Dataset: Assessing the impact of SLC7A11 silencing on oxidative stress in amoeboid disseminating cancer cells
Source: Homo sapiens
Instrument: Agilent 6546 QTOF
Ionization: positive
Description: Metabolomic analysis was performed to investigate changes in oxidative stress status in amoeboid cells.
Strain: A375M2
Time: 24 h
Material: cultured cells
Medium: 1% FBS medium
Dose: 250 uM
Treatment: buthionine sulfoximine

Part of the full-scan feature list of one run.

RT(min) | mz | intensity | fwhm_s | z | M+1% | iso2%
9.20 | 180.929 | 1.8e4 | 23 | - | - | -
9.20 | 289.686 | 1.3e4 | 5 | - | - | -
9.20 | 183.112 | 6.2e3 | 7 | - | - | -
9.20 | 118.946 | 5.9e3 | 22 | - | - | -
9.22 | 103.955 | 1.2e4 | 21 | - | - | -
9.22 | 302.891 | 9.7e3 | 23 | - | - | -
9.22 | 109.943 | 8.8e3 | 21 | - | - | -
9.22 | 218.909 | 6.3e3 | 13 | - | - | -
9.22 | 136.931 | 5.9e3 | 22 | - | - | -
9.23 | 218.939 | 2.2e4 | 23 | - | - | -
9.23 | 196.916 | 9.9e3 | 24 | - | - | -
9.23 | 126.936 | 8.7e3 | 22 | - | - | -
9.23 | 255.944 | 6.1e3 | 22 | - | - | -
9.25 | 213.101 | 1.5e4 | 7 | - | - | -
9.25 | 190.107 | 1.4e4 | 6 | - | - | -
9.25 | 140.949 | 1.1e4 | 23 | - | - | -
9.25 | 249.167 | 1.1e4 | 6 | - | - | -
9.25 | 227.174 | 1.1e4 | 7 | 1 | 17 | -
9.25 | 169.096 | 7.9e3 | 5 | - | - | -
9.25 | 326.868 | 5.2e3 | 16 | - | - | -
9.25 | 274.059 | 5.2e3 | 5 | - | - | -
9.25 | 401.189 | 5.1e3 | 4 | - | - | -
9.27 | 198.940 | 2.0e4 | 23 | - | - | -
9.27 | 200.929 | 1.0e4 | 23 | - | - | -
9.27 | 100.111 | 8.4e3 | 6 | - | - | -
9.27 | 158.968 | 7.8e3 | 22 | - | - | -
9.27 | 102.942 | 5.8e3 | 24 | - | - | -
9.28 | 210.073 | 3.1e4 | 5 | - | - | -
9.28 | 363.161 | 3.0e4 | 5 | 1 | 18 | -
9.28 | 882.564 | 2.7e4 | 7 | 1 | 53 | -
9.28 | 102.925 | 2.4e4 | 23 | - | - | -
9.28 | 287.231 | 1.4e4 | 5 | - | - | -
9.28 | 105.953 | 8.5e3 | 16 | - | - | -
9.28 | 474.170 | 6.9e3 | 5 | - | - | -
9.28 | 110.008 | 6.8e3 | 22 | - | - | -
9.30 | 258.881 | 1.0e4 | 17 | - | - | -
9.30 | 228.159 | 5.7e3 | 5 | - | - | -
9.30 | 495.151 | 5.2e3 | 8 | - | - | -
9.32 | 246.933 | 2.2e4 | 23 | - | - | -
9.32 | 116.941 | 2.1e4 | 23 | - | - | -
